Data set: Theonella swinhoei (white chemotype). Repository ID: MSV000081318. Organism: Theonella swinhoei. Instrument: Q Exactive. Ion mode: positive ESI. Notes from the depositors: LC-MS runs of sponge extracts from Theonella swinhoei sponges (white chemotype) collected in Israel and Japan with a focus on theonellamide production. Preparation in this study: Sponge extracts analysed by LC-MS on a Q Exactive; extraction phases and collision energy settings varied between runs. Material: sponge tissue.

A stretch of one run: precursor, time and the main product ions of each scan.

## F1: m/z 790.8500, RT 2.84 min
[71.963, 3.9], [90.977, 100.0], [92.105, 12.2],
[96.862, 3.9], [128.902, 4.0], [204.958, 27.0],
[205.956, 6.2], [277.783, 4.0], [290.943, 9.2],
[354.255, 4.8], [401.824, 4.4], [590.430, 5.0]

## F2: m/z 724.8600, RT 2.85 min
[83.875, 2.2], [90.977, 100.0], [92.105, 10.8],
[126.886, 2.7], [158.964, 13.8], [204.957, 28.4],
[223.198, 2.8], [227.123, 2.5], [272.944, 3.7],
[280.093, 3.0], [290.943, 6.1], [292.943, 3.8],
[294.707, 2.7], [362.944, 2.8], [705.283, 2.8]

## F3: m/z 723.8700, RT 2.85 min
[81.084, 2.5], [90.977, 100.0], [92.113, 5.5],
[176.962, 3.3], [204.957, 20.4], [290.943, 18.2],
[292.938, 3.1], [434.243, 3.0], [543.740, 3.0],
[716.175, 2.9]

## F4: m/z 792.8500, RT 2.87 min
[90.977, 100.0], [158.964, 17.8], [193.194, 2.7],
[204.956, 31.3], [255.017, 3.2], [272.945, 15.3],
[290.942, 7.0], [320.930, 3.3], [397.243, 3.0]

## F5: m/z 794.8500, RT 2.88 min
[158.964, 49.1], [204.957, 71.0], [205.958, 9.2],
[206.955, 8.6], [226.952, 39.8], [272.945, 100.0],
[273.946, 16.5], [274.943, 6.0], [290.943, 9.9],
[291.943, 7.2], [292.941, 20.7], [318.938, 28.3],
[319.934, 4.0], [320.936, 7.2], [348.923, 3.7],
[363.146, 3.6], [372.943, 3.9], [627.101, 4.6]

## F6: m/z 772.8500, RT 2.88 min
[134.944, 2.9], [158.964, 29.7], [204.957, 100.0],
[205.958, 7.1], [206.955, 6.1], [226.952, 32.0],
[272.945, 61.6], [273.944, 4.2], [274.943, 5.1],
[290.942, 4.4], [315.955, 4.8], [318.937, 38.3],
[319.938, 10.4]

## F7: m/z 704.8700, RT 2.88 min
[158.964, 35.3], [163.814, 3.6], [204.957, 100.0],
[205.958, 18.1], [206.955, 16.2], [226.951, 37.6],
[272.944, 40.4], [291.994, 3.9], [318.936, 29.5],
[319.938, 8.0]

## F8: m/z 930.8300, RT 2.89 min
[158.964, 39.5], [204.957, 48.4], [205.959, 4.0],
[206.955, 5.6], [223.921, 2.9], [226.951, 62.7],
[272.944, 100.0], [273.945, 16.3], [274.944, 5.4],
[290.942, 8.6], [291.943, 3.4], [292.940, 5.8],
[300.294, 3.5], [318.938, 14.9], [319.939, 3.9],
[329.955, 3.0], [340.933, 5.4], [568.318, 3.8]

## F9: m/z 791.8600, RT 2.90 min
[70.975, 2.8], [90.977, 100.0], [106.951, 6.1],
[153.929, 2.8], [158.964, 16.1], [176.962, 4.2],
[204.957, 17.2], [226.952, 6.7], [272.945, 4.4],
[274.218, 2.9], [290.943, 21.1], [291.945, 4.0],
[292.941, 4.5], [339.277, 2.9], [400.408, 3.0],
[415.300, 3.3], [424.679, 3.5], [593.364, 3.7]

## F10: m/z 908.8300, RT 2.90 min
[157.951, 3.2], [158.964, 42.5], [204.957, 67.1],
[205.958, 6.9], [226.952, 75.0], [272.944, 100.0],
[273.946, 21.7], [274.943, 10.9], [278.903, 4.7],
[280.035, 3.9], [288.920, 4.5], [290.945, 6.2],
[318.938, 30.9], [320.935, 5.1], [340.933, 7.1],
[533.375, 4.9]

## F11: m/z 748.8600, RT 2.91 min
[137.012, 2.3], [158.964, 95.7], [204.957, 36.0],
[205.958, 2.7], [226.951, 97.0], [249.198, 2.3],
[272.945, 100.0], [273.946, 14.6], [274.943, 10.9],
[290.944, 4.9], [292.940, 4.5], [294.875, 2.6],
[313.100, 2.5], [318.935, 2.9], [340.933, 3.9],
[346.887, 2.7]

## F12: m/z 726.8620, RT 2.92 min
[90.977, 100.0], [92.113, 5.8], [106.951, 2.5],
[158.964, 24.1], [204.957, 27.7], [205.958, 2.9],
[226.952, 9.9], [272.945, 15.6], [274.943, 2.6],
[318.937, 2.0]

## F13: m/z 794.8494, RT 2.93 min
[90.977, 100.0], [106.951, 2.2], [158.964, 34.0],
[164.922, 2.8], [204.957, 26.7], [205.958, 5.2],
[223.223, 2.4], [226.952, 12.8], [272.944, 23.0],
[292.770, 3.3], [332.103, 2.5]

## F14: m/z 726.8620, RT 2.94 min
[65.930, 2.1], [67.016, 2.1], [90.977, 100.0],
[92.112, 7.9], [122.925, 2.7], [158.964, 29.3],
[204.958, 22.5], [205.958, 4.4], [226.952, 4.2],
[272.944, 14.7], [273.946, 3.8], [274.943, 3.0],
[275.708, 2.6], [322.827, 3.9], [345.294, 3.0],
[351.027, 2.9]

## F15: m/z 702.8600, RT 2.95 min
[52.917, 2.0], [88.124, 2.3], [90.977, 91.0],
[92.104, 3.8], [106.951, 4.6], [158.964, 100.0],
[177.923, 2.9], [180.895, 9.7], [204.958, 4.1],
[204.994, 2.5], [226.952, 84.1], [294.876, 12.0]

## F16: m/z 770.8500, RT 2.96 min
[90.977, 75.2], [92.105, 7.7], [106.951, 2.2],
[118.030, 2.2], [120.004, 8.5], [122.925, 2.5],
[158.964, 75.7], [204.957, 3.0], [226.952, 100.0],
[227.955, 3.6], [294.877, 2.4], [429.820, 2.2],
[621.591, 2.6]

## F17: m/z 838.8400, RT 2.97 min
[80.949, 4.8], [90.977, 46.2], [96.922, 6.8],
[98.920, 5.3], [106.951, 4.2], [112.896, 8.0],
[120.003, 20.5], [158.964, 55.7], [226.952, 100.0],
[228.012, 4.7], [350.089, 4.2]

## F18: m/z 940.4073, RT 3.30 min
[92.113, 10.5], [110.060, 5.2], [126.055, 12.3],
[128.071, 30.9], [138.055, 47.5], [168.066, 12.0],
[173.092, 100.0], [186.076, 6.0], [199.062, 4.7],
[199.108, 18.5], [204.086, 5.8], [207.266, 5.4],
[239.102, 21.5], [262.140, 22.7], [293.153, 5.8],
[302.134, 21.4], [756.397, 6.1], [827.653, 6.9]

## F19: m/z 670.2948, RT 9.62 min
[70.066, 12.5], [92.104, 10.5], [150.077, 21.5],
[161.107, 25.5], [163.123, 7.2], [187.123, 23.1],
[216.126, 26.2], [284.172, 7.4], [293.151, 10.2],
[333.178, 7.6], [349.175, 100.0], [350.181, 53.4],
[351.183, 9.4], [362.172, 7.2], [409.197, 74.7],
[410.200, 12.9], [555.673, 5.7], [623.736, 6.2]

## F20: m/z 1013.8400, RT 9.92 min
[184.090, 43.1], [185.097, 9.8], [186.106, 100.0],
[274.235, 5.5], [298.700, 5.8], [311.896, 6.5],
[332.124, 8.3], [362.189, 8.1], [443.412, 7.1],
[444.538, 7.7], [484.349, 8.9], [848.690, 10.4]

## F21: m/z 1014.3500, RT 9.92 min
[158.188, 4.1], [182.979, 6.0], [184.090, 42.3],
[185.097, 11.4], [186.106, 100.0], [229.864, 5.2],
[277.830, 6.0], [552.173, 7.4], [688.139, 8.4],
[784.203, 7.7]

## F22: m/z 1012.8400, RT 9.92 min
[181.999, 5.7], [184.090, 33.7], [185.099, 6.6],
[186.106, 100.0], [187.109, 10.3], [192.010, 7.1],
[197.087, 6.8], [238.003, 6.3], [285.207, 6.8],
[647.334, 8.1], [662.849, 9.9]

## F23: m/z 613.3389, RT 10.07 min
[70.066, 6.9], [92.113, 16.5], [124.982, 4.5],
[215.953, 5.2], [254.105, 5.1], [613.339, 100.0]

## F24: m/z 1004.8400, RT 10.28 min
[176.974, 4.7], [184.091, 47.5], [185.098, 100.0],
[186.106, 24.6], [214.004, 4.9], [228.114, 6.8],
[236.130, 10.4], [241.798, 4.1], [269.110, 35.7],
[328.184, 92.4], [329.188, 11.1], [652.707, 7.0],
[679.697, 8.4], [854.171, 7.5]

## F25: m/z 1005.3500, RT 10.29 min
[167.851, 4.7], [184.090, 46.1], [185.098, 100.0],
[186.103, 13.8], [207.079, 5.5], [214.005, 6.6],
[269.111, 32.9], [305.774, 5.4], [328.184, 89.6],
[329.186, 12.1], [799.093, 6.8]

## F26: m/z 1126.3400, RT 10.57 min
[155.081, 26.1], [169.097, 9.5], [173.129, 22.5],
[186.124, 53.0], [187.071, 9.4], [214.119, 8.0],
[256.129, 10.8], [284.124, 100.0], [285.126, 8.1],
[304.105, 5.5], [365.924, 4.8], [369.212, 29.0],
[397.207, 43.8], [398.210, 8.0], [468.282, 5.9],
[534.710, 6.7], [662.496, 5.5], [754.591, 7.9]

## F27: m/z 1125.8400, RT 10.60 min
[155.081, 27.7], [169.097, 24.9], [173.129, 27.5],
[186.124, 64.0], [256.128, 6.3], [284.124, 100.0],
[285.128, 7.5], [369.213, 30.9], [397.208, 40.7],
[398.211, 7.4], [468.284, 6.3], [478.268, 6.8],
[488.000, 6.6], [489.014, 6.1], [496.277, 10.0],
[541.064, 10.0], [572.132, 6.2], [671.105, 7.0]

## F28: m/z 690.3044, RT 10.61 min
[102.116, 5.8], [136.076, 23.8], [147.044, 100.0],
[148.049, 6.5], [165.055, 11.0], [182.082, 6.1],
[193.133, 4.5], [195.904, 4.8], [204.065, 10.9],
[229.830, 5.9], [234.211, 5.6], [548.229, 8.0],
[603.848, 5.3], [640.504, 5.8], [684.951, 5.5]

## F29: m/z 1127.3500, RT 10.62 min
[155.081, 35.7], [169.097, 11.2], [173.129, 26.5],
[186.124, 57.2], [199.069, 5.5], [214.118, 6.4],
[280.871, 6.5], [284.124, 100.0], [285.127, 13.8],
[310.104, 7.8], [369.213, 32.8], [391.031, 7.2],
[397.207, 52.1], [468.283, 7.6], [496.274, 9.8],
[853.668, 8.9]

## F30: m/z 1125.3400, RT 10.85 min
[155.081, 21.5], [169.097, 18.1], [173.129, 23.6],
[186.124, 62.0], [199.071, 6.6], [256.129, 18.4],
[284.124, 100.0], [284.155, 5.6], [285.126, 15.1],
[338.045, 6.1], [369.213, 24.1], [379.198, 6.5],
[397.209, 50.1], [468.280, 7.0], [488.002, 7.2],
[496.276, 14.8], [541.069, 7.2], [625.321, 16.5]

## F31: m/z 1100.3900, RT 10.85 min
[155.081, 27.9], [169.097, 6.8], [173.128, 22.1],
[186.124, 52.6], [208.071, 6.5], [266.149, 9.2],
[284.124, 100.0], [309.117, 7.8], [337.113, 8.9],
[369.212, 24.6], [397.205, 36.3], [448.151, 7.0],
[449.203, 6.9], [466.157, 18.4], [468.283, 7.4],
[496.276, 10.2], [535.180, 7.1], [807.414, 7.0]

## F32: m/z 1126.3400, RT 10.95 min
[155.081, 31.3], [169.098, 8.7], [173.129, 29.2],
[186.124, 58.7], [201.123, 5.8], [214.119, 7.5],
[256.129, 9.9], [284.124, 100.0], [285.128, 12.1],
[369.213, 31.0], [370.215, 6.2], [397.207, 40.2],
[398.210, 8.3], [496.276, 8.0], [572.133, 6.5],
[625.317, 6.6], [665.160, 5.6], [679.241, 6.6]

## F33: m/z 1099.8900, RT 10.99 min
[155.081, 22.1], [169.097, 9.4], [173.129, 23.3],
[186.124, 33.4], [208.072, 6.6], [256.129, 7.9],
[266.150, 7.8], [284.124, 100.0], [337.115, 8.1],
[369.213, 19.3], [397.133, 5.4], [397.208, 47.5],
[398.208, 7.5], [466.157, 8.7], [496.277, 17.4],
[501.212, 8.2], [535.174, 8.4], [631.250, 5.2]

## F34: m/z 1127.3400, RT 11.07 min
[155.082, 26.6], [169.097, 12.9], [173.129, 26.6],
[186.124, 70.6], [214.120, 6.4], [217.986, 4.8],
[256.128, 10.9], [284.124, 100.0], [285.127, 11.2],
[323.381, 5.6], [369.213, 12.5], [370.216, 11.0],
[397.208, 52.4], [401.787, 6.6], [488.100, 7.1],
[625.317, 10.2], [1009.151, 8.4], [1045.802, 8.3]

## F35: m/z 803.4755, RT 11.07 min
[70.066, 8.6], [84.081, 2.9], [100.113, 2.8],
[112.088, 2.3], [130.097, 2.7], [159.076, 3.3],
[175.119, 11.4], [201.098, 100.0], [202.102, 15.0],
[347.173, 2.1], [362.729, 2.0]

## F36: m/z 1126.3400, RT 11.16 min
[155.082, 27.7], [169.097, 14.3], [173.129, 37.9],
[186.124, 58.3], [187.127, 4.4], [215.139, 6.2],
[238.772, 6.6], [254.150, 5.4], [256.130, 8.6],
[272.163, 6.2], [284.124, 100.0], [285.126, 8.4],
[347.348, 6.2], [369.212, 22.8], [397.208, 58.8],
[468.282, 6.3], [496.274, 22.1], [503.115, 6.3]

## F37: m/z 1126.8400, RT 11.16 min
[155.081, 14.7], [169.097, 7.2], [173.128, 13.8],
[186.124, 66.7], [251.009, 5.7], [280.891, 5.6],
[284.124, 100.0], [285.127, 8.0], [300.154, 6.2],
[338.041, 5.9], [369.212, 23.9], [397.209, 47.4],
[443.083, 6.4], [461.018, 6.9], [468.282, 7.2],
[496.274, 7.9], [526.709, 7.6], [865.032, 8.5]

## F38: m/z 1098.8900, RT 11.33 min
[155.082, 41.2], [169.097, 10.9], [173.129, 26.0],
[186.124, 61.5], [256.129, 10.2], [266.149, 7.7],
[284.124, 100.0], [285.128, 9.3], [337.115, 11.5],
[369.214, 24.1], [370.213, 7.0], [397.208, 46.7],
[449.206, 10.6], [466.156, 10.1], [496.276, 24.0],
[517.170, 8.5], [625.318, 9.5], [706.726, 6.8]

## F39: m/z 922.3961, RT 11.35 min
[70.066, 11.4], [92.113, 5.0], [114.055, 2.5],
[130.098, 3.3], [175.120, 11.2], [201.098, 100.0],
[202.102, 14.1]

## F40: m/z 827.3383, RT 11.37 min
[120.081, 15.1], [165.070, 26.1], [166.078, 44.0],
[181.101, 74.6], [182.105, 7.5], [191.085, 5.0],
[192.955, 4.5], [194.072, 8.8], [209.096, 100.0],
[210.100, 6.0], [226.123, 8.2], [276.894, 5.2],
[338.146, 6.9], [465.237, 7.1], [580.516, 7.0]

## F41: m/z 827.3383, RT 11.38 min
[120.081, 26.6], [121.164, 3.2], [165.070, 29.0],
[166.078, 54.2], [169.907, 4.3], [181.101, 77.1],
[182.106, 5.1], [191.084, 7.4], [194.073, 25.3],
[196.828, 5.5], [206.051, 5.7], [209.096, 100.0],
[210.100, 8.9], [226.123, 12.8], [309.278, 7.9],
[373.153, 5.8], [398.039, 6.1], [497.430, 7.1]

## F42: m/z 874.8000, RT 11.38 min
[165.070, 26.6], [166.078, 50.7], [167.084, 5.3],
[181.101, 59.4], [182.104, 7.0], [184.112, 12.6],
[191.086, 5.7], [194.073, 10.1], [209.096, 100.0],
[210.100, 14.7], [212.007, 7.4], [279.042, 5.6],
[327.048, 6.0], [338.147, 13.2], [790.572, 7.0],
[818.748, 7.2]

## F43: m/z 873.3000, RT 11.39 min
[137.975, 4.2], [160.172, 4.4], [165.070, 31.5],
[166.078, 39.2], [181.101, 51.6], [184.112, 24.8],
[191.083, 4.3], [194.073, 13.1], [209.096, 100.0],
[210.099, 9.5], [214.006, 7.3], [226.124, 5.4],
[289.849, 7.5], [290.990, 6.6], [338.145, 23.9],
[416.436, 7.5], [522.456, 6.5]

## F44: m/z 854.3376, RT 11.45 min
[120.081, 18.0], [134.096, 6.6], [165.070, 7.8],
[166.077, 31.6], [181.102, 52.8], [182.105, 9.0],
[184.113, 8.4], [191.085, 7.1], [194.073, 5.6],
[197.093, 4.2], [209.096, 100.0], [210.100, 23.1],
[219.093, 6.5], [226.123, 22.4], [257.891, 4.8],
[399.667, 5.7], [465.404, 5.3], [496.008, 6.0]

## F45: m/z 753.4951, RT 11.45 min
[60.056, 2.5], [70.066, 5.5], [84.081, 2.8],
[100.112, 2.2], [112.088, 3.0], [114.055, 2.9],
[130.098, 2.7], [175.119, 10.6], [201.098, 100.0],
[202.102, 13.3]

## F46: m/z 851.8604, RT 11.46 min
[120.081, 14.8], [165.070, 25.0], [166.078, 38.8],
[167.081, 5.6], [181.101, 68.2], [184.112, 5.5],
[191.086, 6.6], [194.073, 17.8], [209.096, 100.0],
[210.098, 20.7], [219.092, 11.0], [226.123, 10.4],
[434.240, 15.4], [435.241, 12.0], [530.272, 6.4],
[531.279, 10.8], [831.453, 6.5], [832.453, 27.7]

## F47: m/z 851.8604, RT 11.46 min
[120.081, 16.8], [134.096, 4.8], [165.070, 19.7],
[166.078, 44.0], [181.101, 69.7], [182.105, 5.5],
[191.085, 3.8], [194.073, 20.5], [209.096, 100.0],
[210.100, 18.9], [219.092, 6.3], [226.122, 14.5],
[434.242, 4.4], [435.243, 6.9], [530.270, 4.1],
[709.338, 4.7], [762.491, 4.0], [832.451, 21.8]

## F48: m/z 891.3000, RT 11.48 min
[169.101, 44.8], [179.085, 18.8], [181.102, 13.0],
[196.113, 16.5], [197.096, 55.8], [209.096, 12.4],
[212.007, 43.5], [214.005, 48.0], [214.123, 16.1],
[224.107, 100.0], [225.091, 64.9], [225.110, 9.6],
[242.117, 49.7], [536.216, 10.0], [595.511, 10.0],
[676.909, 9.7], [721.688, 10.3], [853.436, 11.4]

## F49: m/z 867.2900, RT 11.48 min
[120.081, 6.9], [165.070, 33.7], [166.078, 57.4],
[181.101, 67.4], [182.105, 8.2], [184.113, 5.4],
[191.086, 10.0], [194.073, 23.1], [209.096, 100.0],
[210.100, 7.1], [219.090, 4.7], [226.122, 7.3],
[227.885, 4.3], [338.146, 6.1], [442.360, 5.0],
[455.258, 5.0], [475.692, 5.1], [684.009, 6.0]

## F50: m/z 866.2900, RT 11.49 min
[120.081, 8.3], [153.070, 3.7], [165.070, 27.4],
[166.078, 49.8], [181.101, 67.8], [182.105, 5.0],
[191.085, 12.3], [194.073, 25.6], [195.078, 4.6],
[198.181, 4.2], [209.096, 100.0], [210.100, 5.8],
[219.202, 4.0], [226.123, 11.2], [347.088, 5.0],
[362.870, 5.2], [379.927, 5.2], [740.663, 5.6]

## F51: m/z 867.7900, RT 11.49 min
[120.081, 6.1], [165.070, 31.4], [166.078, 54.2],
[167.082, 5.9], [181.102, 59.8], [182.105, 4.5],
[184.112, 5.4], [191.085, 10.1], [194.073, 27.4],
[209.096, 100.0], [210.100, 7.5], [226.122, 8.8],
[253.872, 5.0], [268.999, 4.8], [439.409, 6.6],
[480.241, 5.2], [623.282, 6.6], [786.557, 7.4]

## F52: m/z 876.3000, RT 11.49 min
[153.070, 3.5], [165.070, 36.8], [166.078, 50.0],
[167.082, 8.3], [181.101, 78.0], [182.105, 8.5],
[190.077, 2.9], [191.086, 17.7], [194.073, 25.8],
[198.127, 3.7], [209.096, 100.0], [210.100, 21.4],
[212.007, 4.0], [219.092, 6.0], [226.122, 5.1],
[227.126, 4.4], [332.898, 4.0], [540.224, 3.9]

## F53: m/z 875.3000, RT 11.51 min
[153.070, 4.0], [165.070, 32.0], [166.078, 49.8],
[167.083, 5.3], [181.101, 63.1], [182.105, 9.5],
[184.113, 4.4], [191.086, 6.8], [194.073, 17.0],
[209.096, 100.0], [210.099, 16.4], [219.091, 4.7],
[226.123, 4.8], [320.137, 4.5], [337.195, 4.3],
[407.178, 4.2], [665.240, 4.7], [821.224, 5.2]

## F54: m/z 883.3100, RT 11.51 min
[129.070, 3.7], [153.070, 3.6], [165.070, 33.1],
[166.078, 49.0], [167.083, 9.1], [181.101, 70.9],
[182.105, 11.1], [184.112, 13.4], [191.085, 16.2],
[194.072, 18.4], [209.096, 100.0], [210.100, 20.9],
[212.008, 6.3], [214.005, 7.5], [219.092, 8.9],
[226.123, 34.7], [227.126, 6.2], [338.146, 3.4]

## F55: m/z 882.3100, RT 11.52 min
[129.070, 7.9], [131.049, 5.3], [153.070, 2.9],
[165.070, 28.7], [166.078, 47.4], [167.083, 6.0],
[181.101, 65.3], [182.105, 9.5], [184.112, 10.7],
[191.085, 10.7], [194.073, 21.1], [198.128, 5.5],
[209.096, 100.0], [210.099, 14.8], [212.007, 7.6],
[214.005, 6.9], [219.092, 8.8], [226.123, 31.4]

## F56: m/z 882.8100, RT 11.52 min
[129.070, 7.7], [153.069, 3.1], [165.070, 28.7],
[166.078, 56.9], [167.082, 8.0], [181.101, 73.5],
[182.105, 11.2], [184.112, 10.6], [191.086, 11.9],
[194.073, 21.4], [198.128, 5.0], [209.096, 100.0],
[210.100, 16.2], [212.007, 7.4], [214.005, 8.3],
[219.091, 9.6], [226.123, 40.9], [227.126, 6.4]

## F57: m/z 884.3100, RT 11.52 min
[129.070, 7.4], [131.049, 3.6], [165.070, 28.4],
[166.078, 49.4], [167.081, 3.7], [181.101, 61.0],
[182.105, 7.6], [184.112, 12.7], [191.086, 10.8],
[194.073, 17.8], [198.128, 3.8], [209.096, 100.0],
[210.099, 19.0], [214.005, 7.9], [219.091, 7.2],
[226.123, 31.1], [227.126, 4.0], [338.147, 4.0]

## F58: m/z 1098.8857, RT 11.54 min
[155.081, 34.2], [169.098, 11.5], [173.128, 29.6],
[186.124, 51.0], [196.957, 6.8], [199.074, 6.6],
[208.073, 13.8], [214.119, 8.4], [225.927, 6.2],
[284.124, 100.0], [285.127, 13.1], [337.116, 14.3],
[369.214, 45.2], [397.138, 7.1], [397.163, 7.2],
[397.206, 70.1], [496.274, 15.4], [744.065, 9.5]

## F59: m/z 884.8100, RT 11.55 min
[129.070, 8.2], [165.070, 32.2], [166.078, 45.6],
[167.083, 5.6], [181.101, 68.8], [182.104, 10.6],
[184.112, 8.9], [191.086, 5.3], [194.073, 8.6],
[209.096, 100.0], [210.100, 19.6], [212.006, 5.2],
[226.123, 32.9], [330.172, 5.3], [364.084, 5.6],
[422.502, 6.0], [475.035, 5.3], [669.907, 6.4]

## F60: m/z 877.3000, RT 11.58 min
[129.070, 3.9], [152.062, 4.4], [165.070, 40.3],
[166.078, 64.3], [167.086, 38.1], [170.096, 5.1],
[181.101, 65.4], [182.104, 12.8], [184.112, 16.3],
[191.086, 11.9], [194.073, 19.1], [195.080, 17.2],
[209.096, 100.0], [210.100, 13.9], [212.107, 53.7],
[213.110, 10.6], [226.122, 23.3], [338.146, 5.3]
